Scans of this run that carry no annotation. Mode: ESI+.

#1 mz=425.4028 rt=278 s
| m/z | rel. int. |
|---|---|
| 95.0487 | 61 |
| 99.8910 | 71 |
| 125.0930 | 60 |
| 146.1055 | 63 |
| 159.1190 | 65 |
| 179.1403 | 75 |
| 189.0481 | 57 |
| 193.0478 | 56 |
| 195.1375 | 60 |
| 205.0419 | 61 |
| 219.0237 | 100 |
| 221.1581 | 61 |
| 223.1661 | 60 |
| 239.1039 | 69 |
| 255.1462 | 54 |
| 329.0961 | 63 |
| 329.1683 | 74 |
| 367.2063 | 58 |
| 385.1635 | 56 |
| 407.2353 | 56 |
| 409.2214 | 58 |
| 423.2629 | 88 |

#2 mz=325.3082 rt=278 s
| m/z | rel. int. |
|---|---|
| 139.1126 | 77 |
| 171.0987 | 72 |
| 181.0523 | 64 |
| 207.0929 | 86 |
| 211.1069 | 91 |
| 223.0947 | 69 |
| 241.0679 | 70 |
| 249.2338 | 94 |
| 250.1520 | 78 |
| 259.1605 | 70 |
| 260.9832 | 78 |
| 267.1529 | 63 |
| 268.1621 | 75 |
| 277.2479 | 63 |
| 280.2013 | 77 |
| 285.2727 | 80 |
| 286.2795 | 67 |
| 305.2093 | 78 |
| 307.1371 | 100 |
| 316.0236 | 84 |
| 323.1795 | 66 |
| 323.2705 | 95 |

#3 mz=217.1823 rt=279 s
| m/z | rel. int. |
|---|---|
| 98.9267 | 69 |
| 157.0798 | 49 |
| 157.0997 | 77 |
| 174.9963 | 61 |
| 178.0180 | 34 |
| 179.1002 | 74 |
| 187.1431 | 49 |
| 195.1096 | 100 |
| 195.7967 | 49 |
| 215.0105 | 52 |
| 215.0543 | 48 |
| 215.0893 | 51 |

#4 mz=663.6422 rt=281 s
| m/z | rel. int. |
|---|---|
| 125.0930 | 59 |
| 133.0818 | 44 |
| 165.0509 | 46 |
| 168.1004 | 50 |
| 235.0594 | 50 |
| 267.1593 | 64 |
| 272.1621 | 44 |
| 289.1146 | 52 |
| 323.1702 | 47 |
| 329.2188 | 60 |
| 365.2755 | 48 |
| 369.8152 | 54 |
| 417.2711 | 48 |
| 424.1608 | 54 |
| 441.2596 | 53 |
| 480.1702 | 55 |
| 482.1301 | 50 |
| 523.1888 | 59 |
| 619.2794 | 44 |
| 660.3723 | 46 |
| 661.3433 | 82 |
| 661.3787 | 100 |

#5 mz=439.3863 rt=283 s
| m/z | rel. int. |
|---|---|
| 91.0524 | 68 |
| 147.1148 | 76 |
| 202.0465 | 73 |
| 203.1426 | 68 |
| 217.0517 | 71 |
| 229.1596 | 76 |
| 237.1444 | 66 |
| 249.0198 | 64 |
| 249.1046 | 64 |
| 259.0479 | 88 |
| 263.1346 | 90 |
| 281.1676 | 66 |
| 284.1216 | 69 |
| 293.2057 | 78 |
| 294.1094 | 85 |
| 327.2103 | 86 |
| 339.2002 | 100 |
| 383.2438 | 71 |
| 397.1106 | 63 |
| 419.2076 | 86 |
| 419.9128 | 81 |
| 437.2366 | 100 |

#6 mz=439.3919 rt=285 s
| m/z | rel. int. |
|---|---|
| 110.0405 | 42 |
| 113.9615 | 41 |
| 166.0707 | 42 |
| 180.0894 | 40 |
| 227.1159 | 53 |
| 237.0739 | 45 |
| 253.1789 | 47 |
| 260.8639 | 40 |
| 290.1844 | 43 |
| 292.1164 | 50 |
| 319.1508 | 42 |
| 321.1340 | 53 |
| 325.2120 | 45 |
| 339.0830 | 51 |
| 368.2016 | 55 |
| 380.7198 | 49 |
| 381.2091 | 44 |
| 387.2472 | 44 |
| 392.0629 | 54 |
| 397.1304 | 43 |
| 436.2739 | 75 |
| 437.2451 | 100 |

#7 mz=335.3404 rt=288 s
| m/z | rel. int. |
|---|---|
| 127.1106 | 26 |
| 139.0420 | 34 |
| 141.0413 | 40 |
| 177.0846 | 28 |
| 180.0708 | 30 |
| 184.0930 | 26 |
| 196.1170 | 26 |
| 201.1115 | 33 |
| 211.0951 | 24 |
| 217.1105 | 29 |
| 223.0529 | 29 |
| 234.9250 | 29 |
| 259.0865 | 25 |
| 261.0376 | 25 |
| 280.1210 | 26 |
| 282.1396 | 31 |
| 293.1684 | 29 |
| 316.2885 | 25 |
| 317.1739 | 35 |
| 323.3273 | 38 |
| 333.2034 | 100 |
| 333.2856 | 29 |

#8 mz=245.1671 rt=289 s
| m/z | rel. int. |
|---|---|
| 133.0979 | 82 |
| 157.9889 | 65 |
| 163.0766 | 82 |
| 165.0264 | 89 |
| 165.0980 | 84 |
| 171.1000 | 81 |
| 190.0426 | 93 |
| 190.0700 | 98 |
| 200.1308 | 74 |
| 203.1032 | 58 |
| 205.0961 | 60 |
| 207.1416 | 74 |
| 209.1598 | 96 |
| 213.0427 | 70 |
| 213.1501 | 60 |
| 219.9759 | 77 |
| 226.1246 | 100 |
| 227.1252 | 77 |
| 231.1736 | 79 |
| 237.1019 | 70 |
| 243.0671 | 98 |
| 243.2247 | 89 |

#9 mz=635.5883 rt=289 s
| m/z | rel. int. |
|---|---|
| 135.1189 | 52 |
| 189.0207 | 54 |
| 222.0764 | 58 |
| 227.0502 | 49 |
| 265.0818 | 55 |
| 268.1360 | 48 |
| 273.1413 | 64 |
| 292.1611 | 60 |
| 346.1776 | 57 |
| 347.1706 | 65 |
| 397.1628 | 53 |
| 397.6943 | 53 |
| 449.2544 | 52 |
| 475.2591 | 55 |
| 477.3445 | 54 |
| 512.2274 | 70 |
| 523.2526 | 54 |
| 523.2890 | 48 |
| 547.3297 | 51 |
| 573.2054 | 83 |
| 610.1178 | 53 |
| 633.3630 | 100 |

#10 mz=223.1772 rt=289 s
| m/z | rel. int. |
|---|---|
| 101.9620 | 11 |
| 121.0314 | 13 |
| 123.0273 | 8 |
| 147.8957 | 11 |
| 149.0218 | 100 |
| 149.0911 | 4 |
| 150.0248 | 8 |
| 161.0930 | 11 |
| 165.1363 | 9 |
| 167.0752 | 13 |
| 171.1221 | 16 |
| 175.0727 | 6 |
| 177.0563 | 63 |
| 178.0562 | 22 |
| 182.9637 | 11 |
| 192.0973 | 9 |
| 194.0881 | 10 |
| 202.0214 | 10 |
| 204.1823 | 11 |

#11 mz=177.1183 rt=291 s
| m/z | rel. int. |
|---|---|
| 110.9736 | 11 |
| 118.0401 | 40 |
| 121.0288 | 31 |
| 122.0340 | 25 |
| 149.0231 | 100 |
| 156.0665 | 45 |
| 158.1141 | 39 |
| 159.9736 | 40 |
| 165.0699 | 42 |
| 175.0280 | 19 |

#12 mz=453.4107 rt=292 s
| m/z | rel. int. |
|---|---|
| 97.1063 | 46 |
| 123.0470 | 32 |
| 165.0875 | 37 |
| 167.0338 | 54 |
| 201.1622 | 33 |
| 221.1193 | 36 |
| 232.0364 | 38 |
| 242.0047 | 39 |
| 261.1451 | 43 |
| 292.1097 | 40 |
| 292.9844 | 52 |
| 314.1193 | 41 |
| 352.2010 | 34 |
| 362.1972 | 38 |
| 377.1059 | 38 |
| 377.1677 | 41 |
| 388.2268 | 41 |
| 405.2013 | 47 |
| 406.1793 | 38 |
| 451.2158 | 39 |
| 451.2636 | 57 |
| 451.3145 | 100 |

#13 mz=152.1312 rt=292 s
| m/z | rel. int. |
|---|---|
| 109.0990 | 89 |
| 111.9798 | 100 |
| 116.9958 | 98 |
| 132.0050 | 39 |
| 142.1850 | 46 |

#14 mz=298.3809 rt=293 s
| m/z | rel. int. |
|---|---|
| 113.0625 | 45 |
| 127.8834 | 53 |
| 157.0894 | 48 |
| 164.0968 | 60 |
| 197.2246 | 64 |
| 226.1002 | 41 |
| 230.7558 | 47 |
| 247.1078 | 49 |
| 249.0510 | 40 |
| 258.1933 | 58 |
| 259.1054 | 39 |
| 259.9517 | 48 |
| 265.1363 | 44 |
| 268.2722 | 49 |
| 269.1073 | 46 |
| 278.2421 | 82 |
| 280.0807 | 73 |
| 280.2613 | 100 |
| 281.2781 | 43 |
| 282.0590 | 49 |
| 282.9118 | 39 |
| 290.1367 | 47 |

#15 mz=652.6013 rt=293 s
| m/z | rel. int. |
|---|---|
| 98.9384 | 31 |
| 133.0839 | 31 |
| 167.0671 | 36 |
| 245.2158 | 30 |
| 316.2827 | 30 |
| 317.1345 | 31 |
| 335.2061 | 38 |
| 338.2644 | 100 |
| 340.2710 | 50 |
| 354.2089 | 31 |
| 373.1819 | 30 |
| 409.1801 | 31 |
| 431.2382 | 30 |
| 435.2558 | 34 |
| 494.3036 | 36 |
| 501.2918 | 30 |
| 519.3486 | 35 |
| 592.0318 | 32 |
| 605.6469 | 30 |
| 616.3895 | 34 |
| 649.3560 | 54 |
| 650.3827 | 37 |

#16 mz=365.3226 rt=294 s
| m/z | rel. int. |
|---|---|
| 163.0762 | 95 |
| 172.0523 | 81 |
| 195.0953 | 56 |
| 263.0021 | 61 |
| 267.1230 | 58 |
| 271.9449 | 71 |
| 274.9558 | 54 |
| 279.0825 | 95 |
| 288.9821 | 51 |
| 289.1884 | 88 |
| 293.1510 | 69 |
| 303.2394 | 66 |
| 304.2382 | 83 |
| 305.2595 | 42 |
| 306.1363 | 59 |
| 323.0050 | 69 |
| 347.9896 | 25 |
| 349.2417 | 66 |
| 351.1931 | 68 |
| 363.1442 | 41 |
| 363.1745 | 100 |
| 363.2466 | 46 |

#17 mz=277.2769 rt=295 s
| m/z | rel. int. |
|---|---|
| 100.8677 | 94 |
| 119.9697 | 56 |
| 130.9622 | 31 |
| 133.1001 | 78 |
| 149.0205 | 91 |
| 151.1120 | 76 |
| 152.9472 | 74 |
| 155.0710 | 54 |
| 160.0615 | 87 |
| 161.0195 | 93 |
| 193.9770 | 74 |
| 207.1499 | 31 |
| 223.0795 | 24 |
| 223.1390 | 74 |
| 224.0823 | 78 |
| 233.9561 | 100 |
| 234.1387 | 93 |
| 237.2057 | 63 |
| 249.0010 | 76 |
| 262.2478 | 69 |
| 274.7318 | 65 |
| 275.1607 | 67 |

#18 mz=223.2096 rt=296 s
| m/z | rel. int. |
|---|---|
| 95.0855 | 62 |
| 108.1078 | 71 |
| 108.9952 | 62 |
| 112.0051 | 65 |
| 113.0711 | 68 |
| 121.0225 | 75 |
| 125.1173 | 100 |
| 131.0032 | 56 |
| 137.9601 | 30 |
| 139.0420 | 17 |
| 149.0084 | 67 |
| 174.0531 | 71 |
| 178.0577 | 78 |
| 182.9716 | 46 |
| 184.0255 | 51 |
| 192.8839 | 8 |
| 207.1385 | 71 |

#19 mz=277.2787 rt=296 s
| m/z | rel. int. |
|---|---|
| 124.1199 | 67 |
| 150.0571 | 65 |
| 158.9582 | 73 |
| 177.1640 | 96 |
| 204.0456 | 39 |
| 204.0712 | 22 |
| 219.0293 | 14 |
| 228.0405 | 27 |
| 229.1266 | 43 |
| 244.7272 | 98 |
| 247.1050 | 41 |
| 255.0378 | 100 |
| 259.1634 | 88 |

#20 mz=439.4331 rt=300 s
| m/z | rel. int. |
|---|---|
| 129.0490 | 45 |
| 135.1158 | 36 |
| 155.1099 | 42 |
| 161.0997 | 40 |
| 197.1122 | 37 |
| 235.0795 | 33 |
| 285.1277 | 33 |
| 293.2045 | 31 |
| 309.1124 | 51 |
| 309.2453 | 35 |
| 314.1320 | 42 |
| 346.0387 | 33 |
| 355.1784 | 35 |
| 358.3582 | 35 |
| 375.6835 | 37 |
| 377.2665 | 35 |
| 378.2296 | 31 |
| 413.2139 | 36 |
| 419.2345 | 35 |
| 421.2946 | 44 |
| 437.2406 | 100 |
| 437.2920 | 38 |

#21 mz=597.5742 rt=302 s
| m/z | rel. int. |
|---|---|
| 112.0888 | 25 |
| 125.0566 | 35 |
| 165.1200 | 23 |
| 171.1341 | 28 |
| 193.0875 | 26 |
| 239.9247 | 28 |
| 241.1746 | 24 |
| 277.1700 | 26 |
| 288.2914 | 52 |
| 319.1494 | 31 |
| 381.1375 | 23 |
| 394.0100 | 30 |
| 427.2335 | 23 |
| 462.2764 | 25 |
| 478.7296 | 25 |
| 480.1020 | 24 |
| 483.7278 | 24 |
| 485.2958 | 28 |
| 511.3420 | 31 |
| 583.3417 | 26 |
| 595.3488 | 100 |
| 595.4286 | 24 |

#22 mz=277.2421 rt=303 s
| m/z | rel. int. |
|---|---|
| 96.0615 | 87 |
| 104.0474 | 60 |
| 149.1314 | 74 |
| 151.0378 | 100 |
| 155.1023 | 94 |
| 171.1054 | 85 |
| 179.8215 | 42 |
| 191.1759 | 62 |
| 199.0050 | 94 |
| 200.1914 | 62 |
| 202.1360 | 85 |
| 218.9986 | 60 |
| 220.7513 | 55 |
| 226.8568 | 72 |
| 234.1131 | 81 |
| 234.1831 | 66 |
| 240.1341 | 45 |
| 257.0998 | 83 |
| 259.8415 | 36 |
| 261.1776 | 38 |

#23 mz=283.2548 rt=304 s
| m/z | rel. int. |
|---|---|
| 105.0689 | 73 |
| 111.0420 | 65 |
| 137.0946 | 59 |
| 151.1038 | 60 |
| 153.0719 | 60 |
| 156.1151 | 42 |
| 160.1235 | 50 |
| 191.7762 | 58 |
| 193.0846 | 23 |
| 193.1233 | 58 |
| 220.1339 | 100 |
| 229.0771 | 59 |
| 232.0624 | 58 |
| 243.0756 | 54 |
| 243.2307 | 54 |
| 243.2649 | 49 |
| 250.1880 | 44 |
| 265.1870 | 50 |
| 268.2613 | 42 |
| 281.1661 | 63 |
| 281.2228 | 44 |
| 281.2495 | 59 |

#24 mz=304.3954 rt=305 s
| m/z | rel. int. |
|---|---|
| 93.0547 | 44 |
| 109.1006 | 62 |
| 133.9664 | 38 |
| 151.1725 | 48 |
| 155.1025 | 37 |
| 160.8800 | 54 |
| 161.1300 | 44 |
| 173.0947 | 45 |
| 243.1255 | 66 |
| 245.0686 | 49 |
| 256.2616 | 45 |
| 259.0981 | 56 |
| 262.1113 | 52 |
| 263.1917 | 38 |
| 268.2593 | 79 |
| 269.2715 | 52 |
| 270.1716 | 39 |
| 286.2757 | 100 |
| 287.1963 | 55 |
| 287.2787 | 48 |
| 289.1773 | 40 |
| 302.2724 | 41 |

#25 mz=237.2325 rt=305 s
| m/z | rel. int. |
|---|---|
| 109.0986 | 98 |
| 114.0036 | 19 |
| 139.0296 | 100 |
| 178.0436 | 100 |
| 211.0999 | 98 |
| 235.0856 | 49 |
| 235.1190 | 72 |

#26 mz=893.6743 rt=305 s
| m/z | rel. int. |
|---|---|
| 80.0461 | 27 |
| 117.0362 | 29 |
| 145.0296 | 35 |
| 146.0265 | 28 |
| 165.0919 | 26 |
| 177.0515 | 100 |
| 178.0542 | 40 |
| 189.0497 | 27 |
| 189.0990 | 30 |
| 237.0883 | 26 |
| 315.1223 | 28 |
| 328.1779 | 27 |
| 337.1606 | 29 |
| 366.1639 | 47 |
| 381.1765 | 28 |
| 396.2450 | 27 |
| 405.1354 | 30 |
| 455.2186 | 34 |
| 494.2843 | 28 |
| 515.3096 | 27 |
| 535.3447 | 29 |
| 719.3275 | 32 |

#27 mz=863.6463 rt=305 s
| m/z | rel. int. |
|---|---|
| 145.0339 | 27 |
| 177.0546 | 100 |
| 186.1145 | 31 |
| 219.1403 | 34 |
| 231.2480 | 27 |
| 291.9962 | 31 |
| 293.2216 | 26 |
| 305.0847 | 27 |
| 325.1102 | 27 |
| 326.1336 | 28 |
| 327.1452 | 33 |
| 334.2766 | 26 |
| 387.2299 | 39 |
| 415.2065 | 31 |
| 527.3406 | 35 |
| 589.4036 | 27 |
| 591.1441 | 31 |
| 663.3994 | 27 |
| 684.0486 | 27 |
| 705.8600 | 30 |
| 748.8533 | 35 |
| 787.3671 | 31 |

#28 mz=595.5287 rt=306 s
| m/z | rel. int. |
|---|---|
| 109.0675 | 49 |
| 125.0943 | 41 |
| 159.1182 | 44 |
| 167.0873 | 57 |
| 192.9993 | 44 |
| 219.0993 | 40 |
| 242.0193 | 50 |
| 243.1475 | 50 |
| 307.1426 | 41 |
| 343.1393 | 39 |
| 349.2075 | 44 |
| 359.1991 | 40 |
| 363.1467 | 44 |
| 366.1814 | 50 |
| 393.1854 | 78 |
| 407.2333 | 40 |
| 414.2424 | 49 |
| 421.2582 | 40 |
| 483.2865 | 40 |
| 493.3000 | 50 |
| 524.7534 | 39 |
| 593.3315 | 100 |

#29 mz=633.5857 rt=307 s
| m/z | rel. int. |
|---|---|
| 124.9901 | 61 |
| 202.0035 | 63 |
| 219.1302 | 60 |
| 245.1468 | 61 |
| 251.1243 | 62 |
| 281.1301 | 52 |
| 298.6752 | 62 |
| 316.2812 | 51 |
| 355.2089 | 54 |
| 360.1502 | 62 |
| 360.1876 | 53 |
| 367.2314 | 54 |
| 379.2050 | 54 |
| 389.2379 | 54 |
| 390.2239 | 92 |
| 405.2161 | 57 |
| 427.2249 | 100 |
| 441.7345 | 52 |
| 472.1786 | 54 |
| 597.3245 | 56 |
| 630.8337 | 54 |
| 631.3344 | 68 |

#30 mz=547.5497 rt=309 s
| m/z | rel. int. |
|---|---|
| 128.0790 | 35 |
| 171.0980 | 57 |
| 171.1397 | 34 |
| 217.1450 | 31 |
| 249.1385 | 29 |
| 251.1307 | 42 |
| 257.1068 | 30 |
| 279.1850 | 34 |
| 304.1752 | 37 |
| 349.1593 | 31 |
| 359.2445 | 32 |
| 372.2438 | 30 |
| 387.2347 | 100 |
| 413.2429 | 31 |
| 449.1176 | 34 |
| 461.2125 | 30 |
| 510.0209 | 42 |
| 511.3700 | 30 |
| 529.3375 | 48 |
| 530.3413 | 71 |
| 545.2779 | 53 |
| 545.3437 | 43 |

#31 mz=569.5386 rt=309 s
| m/z | rel. int. |
|---|---|
| 89.1088 | 42 |
| 131.0484 | 34 |
| 136.9565 | 34 |
| 143.0757 | 40 |
| 151.0333 | 37 |
| 153.0526 | 37 |
| 161.0595 | 36 |
| 187.1070 | 34 |
| 190.1323 | 39 |
| 229.1440 | 34 |
| 234.0132 | 36 |
| 249.1102 | 42 |
| 249.1479 | 36 |
| 293.1300 | 34 |
| 307.1916 | 42 |
| 344.1798 | 39 |
| 345.2031 | 42 |
| 409.6868 | 40 |
| 471.2667 | 37 |
| 525.6201 | 38 |
| 567.3080 | 100 |
| 567.3570 | 55 |

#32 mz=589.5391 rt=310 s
| m/z | rel. int. |
|---|---|
| 97.1021 | 19 |
| 125.0942 | 16 |
| 210.0578 | 15 |
| 213.1097 | 34 |
| 227.1251 | 60 |
| 245.1320 | 25 |
| 383.2023 | 59 |
| 384.2076 | 29 |
| 397.2231 | 45 |
| 401.2167 | 90 |
| 402.2177 | 40 |
| 415.2327 | 39 |
| 416.2414 | 22 |
| 535.2845 | 21 |
| 553.3019 | 100 |
| 554.3041 | 33 |
| 555.3099 | 17 |
| 567.3154 | 16 |
| 569.3331 | 16 |
| 571.3107 | 45 |
| 571.3565 | 23 |
| 572.3163 | 34 |

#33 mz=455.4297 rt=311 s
| m/z | rel. int. |
|---|---|
| 109.9964 | 89 |
| 123.0908 | 69 |
| 133.0997 | 75 |
| 187.1206 | 85 |
| 202.0912 | 87 |
| 209.0410 | 80 |
| 237.1009 | 77 |
| 261.1107 | 74 |
| 266.1444 | 85 |
| 267.1550 | 79 |
| 279.1551 | 66 |
| 299.1500 | 82 |
| 343.1841 | 69 |
| 349.0031 | 67 |
| 353.1492 | 84 |
| 395.2425 | 77 |
| 419.2880 | 79 |
| 421.2707 | 67 |
| 422.0470 | 100 |
| 426.2066 | 85 |
| 439.2589 | 85 |
| 453.2369 | 85 |

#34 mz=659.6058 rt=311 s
| m/z | rel. int. |
|---|---|
| 107.0487 | 46 |
| 107.0858 | 43 |
| 171.1058 | 48 |
| 198.0887 | 49 |
| 205.1608 | 42 |
| 324.0137 | 41 |
| 334.1716 | 46 |
| 371.2157 | 42 |
| 372.1901 | 52 |
| 377.1318 | 45 |
| 413.2097 | 46 |
| 435.2367 | 44 |
| 453.2421 | 60 |
| 455.2558 | 47 |
| 539.8810 | 42 |
| 546.2153 | 46 |
| 590.3228 | 43 |
| 603.5614 | 45 |
| 605.3332 | 60 |
| 623.3476 | 100 |
| 624.3381 | 50 |
| 641.3440 | 55 |

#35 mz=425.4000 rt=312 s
| m/z | rel. int. |
|---|---|
| 99.0471 | 47 |
| 133.1020 | 39 |
| 241.0793 | 43 |
| 268.1838 | 42 |
| 277.1705 | 42 |
| 285.1314 | 48 |
| 291.1879 | 40 |
| 293.2084 | 40 |
| 336.2263 | 37 |
| 338.1301 | 50 |
| 341.1703 | 44 |
| 363.1739 | 44 |
| 366.1721 | 41 |
| 371.2502 | 43 |
| 377.1898 | 38 |
| 384.1939 | 44 |
| 388.2257 | 37 |
| 392.1288 | 44 |
| 404.2194 | 44 |
| 409.2610 | 44 |
| 409.3606 | 54 |
| 423.2353 | 100 |

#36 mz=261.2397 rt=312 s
| m/z | rel. int. |
|---|---|
| 112.9883 | 66 |
| 131.0029 | 87 |
| 152.0401 | 85 |
| 154.8798 | 81 |
| 166.8945 | 75 |
| 212.9663 | 85 |
| 213.0215 | 77 |
| 239.1275 | 43 |
| 245.0659 | 79 |
| 245.1313 | 89 |
| 253.1181 | 91 |
| 256.8835 | 62 |
| 259.0761 | 79 |
| 259.1346 | 100 |
| 259.1626 | 53 |

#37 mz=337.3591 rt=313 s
| m/z | rel. int. |
|---|---|
| 131.0004 | 28 |
| 158.1007 | 28 |
| 179.8645 | 28 |
| 193.1239 | 29 |
| 207.0660 | 25 |
| 222.0130 | 25 |
| 223.1441 | 32 |
| 229.0805 | 25 |
| 237.1098 | 26 |
| 242.1028 | 28 |
| 261.1329 | 32 |
| 266.0695 | 32 |
| 277.8663 | 28 |
| 291.1570 | 32 |
| 292.1119 | 32 |
| 292.2072 | 27 |
| 295.1262 | 29 |
| 304.0777 | 25 |
| 310.0964 | 30 |
| 318.2224 | 30 |
| 335.1818 | 29 |
| 335.2142 | 100 |

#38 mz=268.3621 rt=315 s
| m/z | rel. int. |
|---|---|
| 100.9191 | 74 |
| 109.0631 | 67 |
| 121.9100 | 9 |
| 170.1903 | 60 |
| 175.1109 | 81 |
| 181.0028 | 62 |
| 220.1603 | 64 |
| 229.0861 | 69 |
| 229.2186 | 67 |
| 230.0750 | 98 |
| 238.2509 | 88 |
| 239.1422 | 67 |
| 247.2349 | 79 |
| 250.2446 | 100 |
| 251.2056 | 52 |
| 251.2371 | 66 |
| 252.2601 | 67 |

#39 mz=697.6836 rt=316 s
| m/z | rel. int. |
|---|---|
| 133.1038 | 46 |
| 163.0754 | 38 |
| 165.0251 | 38 |
| 171.1312 | 33 |
| 175.1214 | 35 |
| 227.1264 | 42 |
| 251.1662 | 65 |
| 289.2140 | 45 |
| 321.1534 | 31 |
| 381.2300 | 33 |
| 411.2334 | 34 |
| 437.2401 | 31 |
| 491.3086 | 42 |
| 492.3121 | 31 |
| 509.3179 | 100 |
| 510.3275 | 35 |
| 516.2441 | 42 |
| 554.2559 | 33 |
| 584.5861 | 35 |
| 650.2507 | 35 |
| 678.5468 | 39 |
| 683.4436 | 35 |

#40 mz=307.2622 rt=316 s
| m/z | rel. int. |
|---|---|
| 109.0651 | 68 |
| 115.0617 | 60 |
| 118.0672 | 43 |
| 128.8476 | 60 |
| 153.1284 | 69 |
| 159.9899 | 55 |
| 162.9814 | 57 |
| 193.0484 | 55 |
| 193.1148 | 57 |
| 193.9286 | 51 |
| 194.1310 | 64 |
| 205.1543 | 59 |
| 209.0402 | 60 |
| 243.0071 | 51 |
| 272.8795 | 68 |
| 279.1375 | 52 |
| 290.0403 | 49 |
| 291.1973 | 100 |
| 300.1306 | 63 |
| 300.1754 | 71 |
| 305.1988 | 52 |
| 307.2603 | 43 |

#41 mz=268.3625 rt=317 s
| m/z | rel. int. |
|---|---|
| 83.0304 | 53 |
| 113.0260 | 65 |
| 114.9678 | 43 |
| 144.8324 | 21 |
| 155.0675 | 36 |
| 162.9281 | 26 |
| 171.9627 | 59 |
| 174.0671 | 53 |
| 177.0119 | 58 |
| 178.0194 | 32 |
| 181.1206 | 51 |
| 189.1233 | 37 |
| 229.0679 | 24 |
| 234.8686 | 65 |
| 249.1429 | 42 |
| 250.1469 | 60 |
| 264.9211 | 32 |
| 266.1988 | 100 |

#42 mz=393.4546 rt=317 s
| m/z | rel. int. |
|---|---|
| 107.0834 | 55 |
| 141.0876 | 64 |
| 148.9637 | 63 |
| 173.1023 | 75 |
| 183.1373 | 66 |
| 189.1616 | 58 |
| 191.7788 | 70 |
| 229.1191 | 59 |
| 235.1676 | 68 |
| 245.2395 | 62 |
| 259.1072 | 63 |
| 264.2285 | 75 |
| 290.2451 | 100 |
| 327.0608 | 57 |
| 335.2975 | 58 |
| 347.1531 | 75 |
| 355.2932 | 64 |
| 359.2206 | 62 |
| 389.2720 | 64 |
| 391.1194 | 64 |
| 391.1964 | 63 |
| 391.3398 | 62 |

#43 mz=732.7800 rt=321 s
| m/z | rel. int. |
|---|---|
| 167.1969 | 11 |
| 177.0553 | 10 |
| 185.0943 | 9 |
| 200.1794 | 12 |
| 271.2934 | 11 |
| 282.2770 | 14 |
| 283.2611 | 9 |
| 316.3139 | 15 |
| 318.2990 | 100 |
| 319.2967 | 24 |
| 321.1311 | 12 |
| 324.1980 | 9 |
| 351.1865 | 9 |
| 363.2247 | 10 |
| 365.1234 | 9 |
| 423.1776 | 11 |
| 437.1908 | 39 |
| 437.2411 | 10 |
| 438.2059 | 15 |
| 449.2372 | 12 |
| 515.2440 | 10 |
| 526.3104 | 11 |

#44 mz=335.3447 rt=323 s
| m/z | rel. int. |
|---|---|
| 141.9418 | 8 |
| 163.0369 | 50 |
| 165.0094 | 58 |
| 166.0770 | 64 |
| 177.7801 | 27 |
| 181.1201 | 72 |
| 220.1420 | 64 |
| 225.2375 | 25 |
| 227.0719 | 70 |
| 242.9941 | 38 |
| 244.9865 | 64 |
| 245.0769 | 53 |
| 255.0896 | 80 |
| 274.1491 | 22 |
| 289.1524 | 62 |
| 290.2192 | 100 |
| 296.6753 | 59 |
| 309.2299 | 23 |
| 309.8671 | 59 |
| 312.1763 | 41 |
| 315.1967 | 70 |
| 333.2038 | 47 |

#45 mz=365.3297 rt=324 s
| m/z | rel. int. |
|---|---|
| 123.0769 | 57 |
| 174.0797 | 37 |
| 182.0479 | 35 |
| 195.9090 | 39 |
| 201.0645 | 37 |
| 211.1048 | 31 |
| 256.8693 | 46 |
| 275.2017 | 42 |
| 277.0926 | 37 |
| 293.1946 | 47 |
| 303.1089 | 49 |
| 303.3723 | 37 |
| 304.1109 | 38 |
| 308.1811 | 36 |
| 316.1512 | 53 |
| 328.2594 | 46 |
| 329.1685 | 36 |
| 345.2528 | 46 |
| 347.2672 | 38 |
| 363.0049 | 35 |
| 363.1758 | 40 |
| 363.2146 | 100 |

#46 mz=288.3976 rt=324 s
| m/z | rel. int. |
|---|---|
| 87.9980 | 19 |
| 93.0563 | 8 |
| 113.9840 | 16 |
| 135.0988 | 15 |
| 144.1026 | 21 |
| 149.1261 | 16 |
| 177.1016 | 24 |
| 188.0762 | 6 |
| 199.0662 | 21 |
| 210.0711 | 13 |
| 218.1184 | 20 |
| 226.2512 | 16 |
| 229.1457 | 6 |
| 237.0873 | 9 |
| 240.2630 | 19 |
| 252.8065 | 11 |
| 259.2220 | 22 |
| 266.7569 | 18 |
| 268.2638 | 22 |
| 270.2764 | 100 |
| 271.2789 | 18 |
| 272.1858 | 21 |

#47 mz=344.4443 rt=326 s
| m/z | rel. int. |
|---|---|
| 147.0388 | 7 |
| 149.0290 | 7 |
| 151.1107 | 8 |
| 225.2137 | 7 |
| 242.2380 | 16 |
| 273.2538 | 11 |
| 274.1723 | 10 |
| 278.2838 | 13 |
| 279.2863 | 10 |
| 283.2814 | 8 |
| 288.0808 | 8 |
| 291.2699 | 7 |
| 305.0452 | 8 |
| 306.2768 | 14 |
| 308.2940 | 100 |
| 309.2963 | 23 |
| 323.6690 | 8 |
| 325.2237 | 7 |
| 325.2488 | 7 |
| 326.2365 | 8 |
| 326.3010 | 24 |
| 327.3128 | 9 |

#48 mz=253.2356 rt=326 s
| m/z | rel. int. |
|---|---|
| 97.8993 | 39 |
| 121.0631 | 93 |
| 135.0806 | 57 |
| 143.1035 | 55 |
| 145.1172 | 64 |
| 149.1334 | 61 |
| 152.0613 | 79 |
| 155.0152 | 63 |
| 170.0160 | 70 |
| 195.1356 | 64 |
| 204.0240 | 91 |
| 211.0875 | 80 |
| 215.1048 | 59 |
| 217.2054 | 23 |
| 221.9823 | 70 |
| 251.1251 | 100 |
| 251.1577 | 61 |

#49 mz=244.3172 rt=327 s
| m/z | rel. int. |
|---|---|
| 82.9051 | 62 |
| 112.9898 | 69 |
| 115.9426 | 56 |
| 130.9725 | 61 |
| 150.0388 | 75 |
| 163.1462 | 58 |
| 169.0470 | 83 |
| 179.1092 | 100 |
| 181.1496 | 69 |
| 184.0941 | 88 |
| 184.1806 | 66 |
| 187.0978 | 58 |
| 188.9478 | 66 |
| 197.0164 | 69 |
| 200.0895 | 73 |
| 221.0228 | 53 |
| 226.2182 | 58 |
| 227.1947 | 80 |
| 228.2009 | 52 |
| 241.2417 | 73 |
| 242.2101 | 61 |
| 242.2813 | 75 |

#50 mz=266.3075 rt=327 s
| m/z | rel. int. |
|---|---|
| 106.0048 | 85 |
| 128.9829 | 91 |
| 161.0763 | 81 |
| 163.9733 | 87 |
| 172.0719 | 31 |
| 172.9946 | 78 |
| 177.0089 | 85 |
| 201.9826 | 63 |
| 221.1204 | 31 |
| 223.1371 | 100 |
| 227.9995 | 52 |
| 246.1092 | 41 |
| 246.9027 | 93 |
| 247.1248 | 61 |
| 249.2062 | 17 |
| 250.1180 | 61 |
| 253.7629 | 30 |

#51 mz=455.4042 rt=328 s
| m/z | rel. int. |
|---|---|
| 125.0784 | 70 |
| 163.0166 | 77 |
| 195.1356 | 66 |
| 221.1174 | 75 |
| 224.0983 | 47 |
| 247.1717 | 68 |
| 257.1852 | 57 |
| 265.1181 | 49 |
| 290.1075 | 75 |
| 311.2103 | 76 |
| 312.1272 | 78 |
| 349.1611 | 63 |
| 353.1959 | 68 |
| 369.1920 | 65 |
| 377.2302 | 66 |
| 381.1361 | 56 |
| 399.2158 | 66 |
| 441.2805 | 56 |
| 444.7191 | 65 |
| 453.2404 | 54 |
| 453.2746 | 100 |
| 453.3972 | 49 |

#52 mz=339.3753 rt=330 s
| m/z | rel. int. |
|---|---|
| 95.0848 | 51 |
| 122.1033 | 60 |
| 137.0584 | 67 |
| 147.1115 | 52 |
| 150.9987 | 56 |
| 165.0890 | 64 |
| 210.0801 | 69 |
| 227.1264 | 55 |
| 228.9986 | 48 |
| 235.1644 | 48 |
| 255.1727 | 45 |
| 279.1541 | 55 |
| 281.1725 | 64 |
| 293.1800 | 65 |
| 298.1275 | 56 |
| 305.2439 | 56 |
| 309.1571 | 73 |
| 316.1519 | 69 |
| 319.2340 | 61 |
| 337.1013 | 40 |
| 337.1982 | 45 |
| 337.2358 | 100 |

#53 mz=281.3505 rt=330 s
| m/z | rel. int. |
|---|---|
| 92.0514 | 10 |
| 126.8340 | 10 |
| 128.9447 | 57 |
| 144.9941 | 10 |
| 161.1296 | 86 |
| 179.9120 | 53 |
| 206.1102 | 59 |
| 209.1351 | 86 |
| 219.1781 | 82 |
| 220.2074 | 27 |
| 223.0870 | 71 |
| 238.1275 | 90 |
| 243.1063 | 78 |
| 252.2567 | 86 |
| 259.1295 | 80 |
| 263.2589 | 100 |
| 264.2736 | 51 |
| 265.1478 | 86 |
| 279.1640 | 80 |

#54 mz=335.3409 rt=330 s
| m/z | rel. int. |
|---|---|
| 123.0815 | 68 |
| 133.0762 | 83 |
| 135.0007 | 100 |
| 147.0801 | 73 |
| 193.0844 | 69 |
| 213.1223 | 71 |
| 215.1285 | 75 |
| 225.1842 | 71 |
| 231.0544 | 81 |
| 236.1022 | 92 |
| 245.0618 | 95 |
| 272.1994 | 68 |
| 282.2479 | 73 |
| 288.1489 | 92 |
| 298.1378 | 80 |
| 311.6709 | 69 |
| 316.3288 | 64 |
| 319.2340 | 81 |
| 322.0240 | 68 |
| 333.0327 | 64 |
| 333.1562 | 83 |
| 333.1944 | 81 |

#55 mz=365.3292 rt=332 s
| m/z | rel. int. |
|---|---|
| 121.0806 | 49 |
| 127.9680 | 74 |
| 137.1024 | 65 |
| 155.0894 | 61 |
| 181.0826 | 53 |
| 196.1152 | 60 |
| 199.0746 | 69 |
| 214.0641 | 63 |
| 237.1087 | 65 |
| 265.1440 | 47 |
| 274.0536 | 53 |
| 275.7462 | 61 |
| 303.1401 | 71 |
| 304.1908 | 54 |
| 307.7167 | 54 |
| 310.0529 | 67 |
| 321.2026 | 64 |
| 330.2562 | 74 |
| 347.1857 | 100 |
| 347.2264 | 56 |
| 363.1635 | 71 |
| 363.2287 | 54 |

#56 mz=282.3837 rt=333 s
| m/z | rel. int. |
|---|---|
| 91.0649 | 87 |
| 109.1001 | 96 |
| 169.0831 | 83 |
| 177.1676 | 100 |
| 192.1118 | 53 |
| 209.0512 | 66 |
| 215.8992 | 91 |
| 215.9753 | 94 |
| 227.0509 | 72 |
| 243.2267 | 57 |
| 244.1214 | 72 |
| 247.2372 | 74 |
| 248.2269 | 83 |
| 252.2728 | 64 |
| 252.8158 | 34 |
| 253.0057 | 40 |
| 261.8492 | 62 |
| 264.2651 | 94 |
| 280.2283 | 66 |

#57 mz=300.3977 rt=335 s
| m/z | rel. int. |
|---|---|
| 91.0557 | 8 |
| 97.0646 | 7 |
| 105.0301 | 10 |
| 109.1067 | 5 |
| 111.1532 | 4 |
| 125.1344 | 7 |
| 130.9933 | 7 |
| 132.0591 | 9 |
| 135.1168 | 4 |
| 170.1565 | 7 |
| 197.1146 | 8 |
| 215.1754 | 6 |
| 219.9891 | 8 |
| 252.2601 | 11 |
| 264.2604 | 6 |
| 266.0203 | 9 |
| 266.2832 | 8 |
| 282.2247 | 7 |
| 282.2780 | 100 |
| 283.1682 | 7 |
| 283.2779 | 35 |
| 285.7693 | 4 |

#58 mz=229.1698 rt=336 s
| m/z | rel. int. |
|---|---|
| 105.1179 | 42 |
| 105.9417 | 47 |
| 125.0922 | 53 |
| 141.9850 | 42 |
| 142.0063 | 23 |
| 149.1315 | 41 |
| 151.0392 | 100 |
| 152.0471 | 55 |
| 163.9433 | 58 |
| 164.8618 | 63 |
| 170.0762 | 57 |
| 184.0516 | 58 |
| 186.9590 | 77 |
| 189.9563 | 70 |
| 191.1732 | 23 |
| 204.9637 | 31 |
| 207.0544 | 54 |
| 210.1612 | 45 |
| 215.8504 | 58 |
| 227.0728 | 43 |
| 227.1190 | 55 |
| 227.1521 | 46 |

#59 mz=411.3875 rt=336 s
| m/z | rel. int. |
|---|---|
| 119.0832 | 66 |
| 135.0787 | 80 |
| 135.1157 | 68 |
| 177.9639 | 89 |
| 211.1027 | 80 |
| 216.1487 | 64 |
| 223.1260 | 64 |
| 229.0501 | 100 |
| 279.8527 | 73 |
| 304.1433 | 75 |
| 310.7025 | 93 |
| 341.0152 | 80 |
| 357.2475 | 73 |
| 359.2513 | 64 |
| 363.1845 | 89 |
| 371.1765 | 64 |
| 376.2543 | 80 |
| 379.2749 | 84 |
| 393.2637 | 84 |
| 409.2073 | 93 |
| 409.2660 | 80 |
| 409.3154 | 68 |

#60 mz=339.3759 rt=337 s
| m/z | rel. int. |
|---|---|
| 92.0877 | 3 |
| 97.0625 | 3 |
| 110.9749 | 4 |
| 152.0346 | 4 |
| 205.0888 | 3 |
| 234.1403 | 5 |
| 237.9342 | 3 |
| 241.0105 | 6 |
| 242.1951 | 4 |
| 254.0012 | 4 |
| 263.0007 | 3 |
| 281.1725 | 3 |
| 284.0595 | 4 |
| 293.1392 | 4 |
| 298.2650 | 4 |
| 307.6720 | 4 |
| 312.8735 | 4 |
| 312.9862 | 3 |
| 337.1041 | 100 |
| 337.1513 | 3 |
| 337.1969 | 4 |
| 337.2167 | 3 |

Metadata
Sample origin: Homo sapiens
MS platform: maXis
Sample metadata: clinical group: healthy; material: skin swab; method: electrospray ionization (positive), C18 reverse phase, maXis Impact; extract: ethanol-water (1:1)
Project: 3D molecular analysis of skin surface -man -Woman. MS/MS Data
